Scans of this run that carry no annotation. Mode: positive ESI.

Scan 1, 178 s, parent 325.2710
strong (>30%): 325.272
medium (5-30%): 308.301 308.283 308.254 291.270 273.255 226.215 222.966 208.168 207.210 180.172 139.109 135.119 123.120
weak (<5%): 189.164 83.091 67.057 57.077

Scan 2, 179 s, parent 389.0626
strong (>30%): 195.036
medium (5-30%): 389.063 371.052 116.968
weak (<5%): 152.989 134.979

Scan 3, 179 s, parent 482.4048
strong (>30%): 482.400 341.301 283.177
medium (5-30%): 465.379 423.435 195.035 177.117 133.088 89.061
weak (<5%): 437.370 424.439 419.973 341.331 281.056 225.064 223.063 201.046 195.121

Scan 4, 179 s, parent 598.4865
strong (>30%): 598.484
medium (5-30%): 581.468 581.457 538.183 453.173 375.191 325.215 269.154
weak (<5%): 581.363 563.306 478.370 478.352 431.258 319.143 177.119 133.086 59.062

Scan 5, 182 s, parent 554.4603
strong (>30%): 371.101 355.070
medium (5-30%): 554.461 537.434 537.148 519.133 299.061 297.081 281.052 267.000 223.063 207.034
weak (<5%): 445.122 341.015 285.007 268.979 225.039 184.072

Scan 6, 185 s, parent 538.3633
strong (>30%): 521.120 505.088 497.260 477.930 447.313 416.971 389.962 371.924 328.973 299.065 282.053 281.054 223.063 221.136 207.030 195.032 184.072 59.062

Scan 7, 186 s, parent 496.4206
strong (>30%): 496.417 283.176
medium (5-30%): 479.392 479.364 478.251 375.948 195.114 184.071 177.114 133.085 89.062
weak (<5%): 478.307 443.384 433.971 394.358 355.320 239.145 59.067

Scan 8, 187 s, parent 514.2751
strong (>30%): 514.273
medium (5-30%): 497.332 173.129 159.113
weak (<5%): 89.058

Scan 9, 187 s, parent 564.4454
strong (>30%): 564.447 309.277
medium (5-30%): 547.417 370.391
weak (<5%): 547.388 369.391 325.328 308.300 184.071 59.061

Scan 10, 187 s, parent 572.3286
strong (>30%): 572.328 59.064
medium (5-30%): 512.271
weak (<5%): 383.241

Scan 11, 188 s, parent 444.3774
strong (>30%): 444.379 427.307 409.312 315.171
medium (5-30%): 427.217 426.332 381.984 357.017 339.996 327.222 324.227 250.179 238.918 217.960 175.920 172.983 121.068 93.085

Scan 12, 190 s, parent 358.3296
strong (>30%): 358.329 341.093
medium (5-30%): 341.302 300.290 282.282 281.249 274.975 256.958 60.045
weak (<5%): 341.241 299.264 294.306 263.240 229.038 196.921 167.088 165.071 59.068

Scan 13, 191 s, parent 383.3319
strong (>30%): 383.329 341.238 323.227
medium (5-30%): 309.208
weak (<5%): 366.333 365.299 359.244 303.301 157.101 59.066

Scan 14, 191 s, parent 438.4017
strong (>30%): 421.357 239.147 89.062
medium (5-30%): 256.970 133.086 59.069 59.060
weak (<5%): 177.108

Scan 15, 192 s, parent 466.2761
strong (>30%): 466.278 406.230
medium (5-30%): 449.383 405.231 326.112 300.109 286.098 263.241 204.052 187.024
weak (<5%): 424.235 314.133 195.040 151.018 104.064 81.069 71.091

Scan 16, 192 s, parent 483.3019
strong (>30%): 466.278
medium (5-30%): 483.306 439.205 422.977 354.165 314.131 283.178 272.073 204.049 187.020
weak (<5%): 423.247 368.165 354.205 328.134 284.191 195.042 137.133

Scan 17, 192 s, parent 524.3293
strong (>30%): 507.369 451.247 239.001 184.070 59.064
medium (5-30%): 522.675 506.372 483.218 464.272 390.184 240.003 217.019 195.032 124.992

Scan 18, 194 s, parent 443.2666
strong (>30%): 443.269 341.235 323.225 309.211
medium (5-30%): 383.244 327.223
weak (<5%): 401.259 359.241 322.191

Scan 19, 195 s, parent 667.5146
strong (>30%): 667.515 607.495 323.226
medium (5-30%): 383.240 341.235 327.223 309.209
weak (<5%): 625.526 625.499 401.255 383.262 359.249 345.233

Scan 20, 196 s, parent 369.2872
strong (>30%): 369.287 324.325
weak (<5%): 308.986

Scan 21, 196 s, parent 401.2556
strong (>30%): 401.251 343.194 341.236 341.097 323.224 289.070
medium (5-30%): 366.308 365.320 359.244 343.290 341.004 301.146 298.941 289.054 161.847 59.067

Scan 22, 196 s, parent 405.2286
strong (>30%): 405.230
medium (5-30%): 345.249 345.222 341.233 327.222 323.236 237.231
weak (<5%): 345.209 195.037 59.062

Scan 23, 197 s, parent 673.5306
strong (>30%): 673.539 329.244
medium (5-30%): 389.261 367.283
weak (<5%): 656.415 631.522 613.514 613.486 613.260 613.184 367.257 315.223

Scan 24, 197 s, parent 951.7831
strong (>30%): 667.513
medium (5-30%): 951.796 685.513 607.502 323.234
weak (<5%): 891.782 891.755 757.656 685.539 607.466 341.236 309.207

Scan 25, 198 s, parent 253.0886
strong (>30%): 195.037 116.969
medium (5-30%): 253.092 134.980 59.064
weak (<5%): 152.989 114.953

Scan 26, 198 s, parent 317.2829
strong (>30%): 317.285 256.962
medium (5-30%): 196.914 149.131 123.090 107.081 91.056
weak (<5%): 81.078

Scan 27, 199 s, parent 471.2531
strong (>30%): 471.257
medium (5-30%): 454.252 411.047 390.976 217.019 195.033
weak (<5%): 411.259 200.121

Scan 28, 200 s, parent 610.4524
strong (>30%): 552.400
medium (5-30%): 416.335 355.072 184.074
weak (<5%): 550.213 534.387 416.365 416.219 416.203 415.211 369.352 221.075 104.107

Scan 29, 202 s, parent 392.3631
strong (>30%): 59.063
medium (5-30%): 392.365 271.938 150.028 149.023 123.118
weak (<5%): 375.351 351.307 343.273 289.952 262.985

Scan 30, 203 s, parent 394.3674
strong (>30%): 394.365 377.336
medium (5-30%): 377.259 359.327 250.992 195.125 123.120 95.087 81.071
weak (<5%): 359.220 341.320 311.014 292.999 251.200 193.198 121.102 109.102 89.059

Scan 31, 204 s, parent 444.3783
strong (>30%): 427.313 342.235 324.227 175.922 59.064
medium (5-30%): 427.291 358.013 315.175 250.176 57.071

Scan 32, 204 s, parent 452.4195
strong (>30%): 452.417 239.152 59.063
medium (5-30%): 435.361 417.378 334.289 227.913 196.040 177.117
weak (<5%): 392.281 271.939 133.084 71.086

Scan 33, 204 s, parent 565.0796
strong (>30%): 371.053
medium (5-30%): 565.077 329.006 310.998 195.035
weak (<5%): 440.903 116.970

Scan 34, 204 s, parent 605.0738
strong (>30%): 411.043 217.017
medium (5-30%): 411.060
weak (<5%): 422.859

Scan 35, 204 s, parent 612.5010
strong (>30%): 612.494
medium (5-30%): 595.462 471.068 355.071
weak (<5%): 464.213 371.214

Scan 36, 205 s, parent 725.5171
strong (>30%): 725.520
medium (5-30%): 665.511 665.185 663.246 629.243 621.038 531.291 515.177 184.073 177.105
weak (<5%): 605.190 337.032 59.073

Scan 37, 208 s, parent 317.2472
strong (>30%): 274.967 256.965 196.916
medium (5-30%): 304.844 256.939 214.958 180.897 154.933 149.133 136.931 98.979 55.069
weak (<5%): 123.102

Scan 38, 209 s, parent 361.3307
strong (>30%): 344.322 344.152 266.263 259.004 257.004 256.937 240.984 195.033 163.075 154.938
medium (5-30%): 326.313 301.057 277.011 258.988 164.081 164.071 128.951 105.033

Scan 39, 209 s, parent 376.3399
strong (>30%): 376.339 341.302 117.053
medium (5-30%): 315.996 274.982 272.156 195.036 182.208 182.188 57.035
weak (<5%): 134.079 71.016

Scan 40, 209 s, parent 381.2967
strong (>30%): 381.296 260.959 172.943
medium (5-30%): 364.360 321.003 278.997 278.969 260.977 258.999 239.000 233.002 218.982 128.965
weak (<5%): 252.050 218.947 216.936 190.952

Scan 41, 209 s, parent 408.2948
strong (>30%): 408.289 391.344 391.279 149.024
medium (5-30%): 279.155 167.036 119.012 113.130 57.072
weak (<5%): 136.044

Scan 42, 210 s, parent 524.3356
strong (>30%): 489.296 179.071
medium (5-30%): 524.333 311.235 184.075 105.036
weak (<5%): 293.235 269.231 89.063 67.057

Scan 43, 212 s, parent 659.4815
strong (>30%): 659.479
medium (5-30%): 581.117 539.242 512.187 195.035 133.093
weak (<5%): 599.266 555.445 386.226 196.036 99.120 89.063

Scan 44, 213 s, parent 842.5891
strong (>30%): 842.581
medium (5-30%): 824.576 184.073
weak (<5%): 824.514 806.558 806.530 788.558 783.445 782.227 686.494 657.522 482.360

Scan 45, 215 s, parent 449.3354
strong (>30%): 449.333 59.063
medium (5-30%): 404.950 389.034 388.984 342.977 272.980 238.952 195.035
weak (<5%): 431.013 414.300 406.958 387.270 280.953 240.965 214.929 197.041 195.030

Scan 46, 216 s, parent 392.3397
strong (>30%): 392.338 150.027 149.023 59.064
medium (5-30%): 357.314 289.950 271.938 167.032 123.117
weak (<5%): 375.346 375.312 333.277 279.162 261.932 121.025 113.136 81.070 57.076

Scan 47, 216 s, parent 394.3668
strong (>30%): 394.365 377.338
medium (5-30%): 376.354 311.009 293.005 250.993 232.982 195.123
weak (<5%): 359.333 349.341 331.332 163.149 146.867 135.118 133.086 121.102 95.086 89.060

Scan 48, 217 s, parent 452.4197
strong (>30%): 452.420 239.146 59.064
medium (5-30%): 435.374 435.357 416.344 133.085 89.062
weak (<5%): 435.205 394.330 392.283 149.026

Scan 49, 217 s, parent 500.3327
strong (>30%): 483.326 483.304 465.300
medium (5-30%): 482.421 465.422 441.980 417.970 335.902 287.232 269.228 203.182 179.077 179.068 147.119 145.096 133.100 105.036 59.063

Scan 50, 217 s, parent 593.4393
strong (>30%): 593.443
medium (5-30%): 584.927 221.143 195.035 177.114 133.086 89.063
weak (<5%): 584.962 472.976 458.786 399.307 341.346 253.094 184.068 155.100 131.069 99.123 57.073

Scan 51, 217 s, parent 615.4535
strong (>30%): 615.457 421.222
weak (<5%): 491.460 195.038 184.076 89.062

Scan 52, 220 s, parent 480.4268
strong (>30%): 463.397
medium (5-30%): 463.128 451.300 371.102 355.066 297.076 281.049 267.000 239.148 223.065 207.031 133.086
weak (<5%): 436.293 303.186 195.033 184.072 127.075 89.061

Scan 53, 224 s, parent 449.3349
strong (>30%): 449.341 59.062
medium (5-30%): 342.963 326.943 300.990 238.945 236.974 195.041 116.966
weak (<5%): 344.954 255.006

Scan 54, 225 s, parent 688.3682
strong (>30%): 688.375 671.340 551.284 431.230
medium (5-30%): 549.263 483.182 395.207 357.065 323.093 285.172 179.017 105.071
weak (<5%): 511.240 413.218 219.080 195.038

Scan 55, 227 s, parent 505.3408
strong (>30%): 496.876 488.366 195.038 133.088 89.059
medium (5-30%): 444.990 444.970 431.375 401.012 384.961 382.899 341.340 322.904 296.876 177.111 155.099 59.061 57.075

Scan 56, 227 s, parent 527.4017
strong (>30%): 527.403 492.318 59.064
medium (5-30%): 492.431 336.940 328.200 327.198 315.009 296.997 195.037 184.066 177.112 133.084 99.119 60.065
weak (<5%): 178.115 89.062

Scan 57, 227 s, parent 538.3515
strong (>30%): 503.314
medium (5-30%): 538.345 223.072 195.038 193.085 119.051
weak (<5%): 521.333 497.286 425.165 417.050 385.273 341.010 328.953 299.063 184.069 171.116 104.109

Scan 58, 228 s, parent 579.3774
strong (>30%): 579.380 382.351 381.363 59.062
medium (5-30%): 474.954 456.986 414.989 414.918 412.939 336.330 226.193
weak (<5%): 428.955

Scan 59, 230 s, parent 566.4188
strong (>30%): 566.415 372.060 311.296
medium (5-30%): 549.426 548.407 507.250 371.053 330.017 329.005 311.007 196.038 195.034 184.071
weak (<5%): 525.137 398.338 268.945 238.092 184.082

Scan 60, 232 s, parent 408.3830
strong (>30%): 408.383 391.355 391.286 149.024
medium (5-30%): 391.386 373.359 363.366 279.162 195.129 167.035 121.030 95.087 81.072
weak (<5%): 390.384 261.167 163.146 113.133 109.103

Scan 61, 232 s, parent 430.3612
strong (>30%): 59.067

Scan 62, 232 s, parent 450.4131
strong (>30%): 389.349 389.336 347.324 347.309 151.095 137.060 71.085 59.065
medium (5-30%): 137.065 114.094

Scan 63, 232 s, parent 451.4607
strong (>30%): 451.462
medium (5-30%): 434.399 434.374 59.065
weak (<5%): 348.318 89.061 84.080

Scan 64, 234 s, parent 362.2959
strong (>30%): 362.297
medium (5-30%): 345.290 332.317 332.294 327.247 302.005 293.235 241.990 229.145 171.120 141.067 132.087 130.075 129.070 118.073 91.053 81.068 79.053

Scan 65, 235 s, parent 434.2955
strong (>30%): 434.294 374.272
medium (5-30%): 392.281 326.918 276.167
weak (<5%): 399.323 371.936 304.998 208.104 195.040 59.067

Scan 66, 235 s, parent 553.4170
strong (>30%): 384.824 217.020
medium (5-30%): 493.028 385.328 359.313 218.016 59.065
weak (<5%): 81.074

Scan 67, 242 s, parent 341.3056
strong (>30%): 281.246 253.252
medium (5-30%): 324.328 307.300 299.257 265.058 263.236 259.068 245.224 229.038 228.089 165.069 163.146 158.905 152.071 95.088 83.083 59.061

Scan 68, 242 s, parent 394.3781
strong (>30%): 59.064
medium (5-30%): 377.326 293.004 195.122
weak (<5%): 377.266 359.259 265.968 250.993 232.988 232.977 133.085 89.060

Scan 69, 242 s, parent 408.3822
strong (>30%): 408.382 391.355 149.023
medium (5-30%): 391.288 373.338 363.360 355.343 345.352 279.160
weak (<5%): 195.126 167.033 113.136 109.102 97.103 95.084 83.087 81.072 69.070

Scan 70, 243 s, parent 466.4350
strong (>30%): 466.436 59.063
medium (5-30%): 184.077

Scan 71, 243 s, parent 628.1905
strong (>30%): 628.199 445.121 371.102 355.071
medium (5-30%): 611.179 593.149 568.299 429.085 359.021 341.014 285.001 281.052 268.967 267.001 223.060
weak (<5%): 297.099 297.081 225.043

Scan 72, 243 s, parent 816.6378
strong (>30%): 816.633
medium (5-30%): 799.604 798.520 780.515 657.498 184.076
weak (<5%): 798.550 798.490 758.523 675.503 547.334 519.408 517.375 341.352 341.324 339.285 177.112 89.062

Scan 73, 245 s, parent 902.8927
strong (>30%): 886.365 885.360
medium (5-30%): 807.317 767.286 689.239
weak (<5%): 902.893 768.289 649.208

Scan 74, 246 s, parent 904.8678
strong (>30%): 887.370
medium (5-30%): 886.366 885.363 809.324 769.294
weak (<5%): 904.869 888.372 768.291 691.246

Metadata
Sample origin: Mus musculus
This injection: material: Kidney; genotype: db/m control; method: positive ion mode; health: control
Data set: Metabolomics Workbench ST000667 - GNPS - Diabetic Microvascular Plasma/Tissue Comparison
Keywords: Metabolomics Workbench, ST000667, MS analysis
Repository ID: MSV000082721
